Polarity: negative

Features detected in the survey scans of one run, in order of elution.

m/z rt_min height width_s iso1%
556.726 18.27 9.1e0 3 -
235.879 18.27 8.0e0 4 -
218.871 18.28 3.8e1 11 -
611.694 18.28 1.0e1 6 -
307.858 18.29 6.0e1 6 -
217.864 18.29 5.6e1 14 -
352.851 18.29 3.4e1 4 -
424.786 18.29 2.2e1 6 -
134.992 18.29 1.2e1 8 -
118.994 18.29 7.6e0 6 -
421.789 18.30 9.1e0 6 -
703.663 18.30 8.9e0 5 -
274.863 18.31 1.1e1 5 -
180.902 18.31 8.1e0 7 -
171.882 18.31 7.1e0 6 -
101.947 18.32 1.0e1 6 -
352.863 18.32 2.7e1 5 -
453.789 18.33 2.4e1 9 -
216.835 18.33 7.1e0 5 -
627.683 18.33 6.1e0 6 -
671.637 18.34 1.3e1 3 -
129.885 18.34 1.2e1 3 -
145.935 18.35 2.7e1 7 -
117.936 18.35 1.3e1 10 -
435.726 18.35 1.2e1 7 -
723.587 18.35 6.1e0 3 -
424.791 18.36 2.0e1 5 -
150.917 18.36 1.9e1 4 -
479.713 18.36 6.1e0 3 -
162.938 18.37 9.1e0 3 -
130.893 18.37 8.1e0 8 -
330.794 18.37 6.1e0 4 -
334.798 18.38 2.2e1 5 -
420.793 18.38 2.1e1 5 -
134.988 18.38 1.4e1 7 -
208.842 18.38 9.1e0 3 -
454.762 18.38 8.1e0 4 -
171.880 18.38 1.1e1 8 -
245.806 18.38 7.1e0 6 -
261.878 18.38 7.1e0 5 -
615.698 18.39 1.6e1 3 -
128.935 18.39 6.1e0 5 -
145.930 18.40 1.9e1 2 -
469.780 18.40 1.9e1 5 -
183.020 18.40 1.6e1 4 -
210.958 18.42 8.1e0 3 -
262.863 18.43 2.9e1 7 -
103.920 18.43 1.8e1 9 -
117.938 18.43 1.5e1 7 -
191.935 18.43 5.1e0 4 -
162.894 18.45 2.2e1 5 -
188.938 18.45 8.1e0 2 -
173.876 18.46 4.6e1 12 -
335.799 18.47 1.0e1 5 -
137.011 18.48 5.2e1 15 -
260.869 18.49 8.8e0 8 -
161.901 18.50 9.1e0 7 -
174.881 18.51 2.3e1 7 -
206.976 18.51 1.9e1 10 -
156.900 18.51 1.3e1 5 -
158.892 18.51 8.5e0 5 -
152.900 18.52 1.8e1 6 -
180.901 18.52 8.9e0 4 -
457.765 18.52 7.1e0 4 -
130.946 18.53 6.1e0 6 -
100.940 18.54 6.1e0 3 -
262.861 18.54 2.8e1 10 -
162.988 18.55 1.3e1 4 -
420.781 18.55 1.1e1 5 -
130.887 18.55 5.1e0 5 -
145.936 18.56 1.9e1 7 -
379.795 18.56 1.2e1 4 -
103.923 18.57 1.6e1 12 -
158.897 18.57 7.1e0 6 -
132.873 18.57 5.1e0 4 -
178.982 18.58 1.1e1 3 -
115.925 18.58 7.0e0 5 -
152.897 18.59 1.7e1 4 -
195.909 18.59 5.1e0 3 -
173.873 18.60 3.3e1 13 -
537.708 18.60 6.1e0 6 -
159.901 18.61 1.1e1 4 -
134.988 18.62 1.4e1 4 -
156.896 18.62 1.0e1 6 -
352.858 18.66 1.7e1 5 -
160.896 18.66 1.4e1 12 -
150.918 18.68 7.6e0 8 -
116.930 18.70 2.3e1 8 -
156.902 18.70 1.4e1 4 -
164.898 18.71 1.0e1 6 -
262.867 18.72 2.1e1 3 -
174.879 18.72 2.0e1 11 -
469.785 18.72 1.0e1 3 -
161.901 18.72 9.1e0 5 -
145.935 18.73 1.2e1 3 -
162.984 18.74 1.7e1 13 -
496.748 18.74 6.1e0 5 -
159.897 18.75 1.9e1 7 -
156.897 18.76 1.6e1 6 -
162.899 18.76 1.5e1 4 -
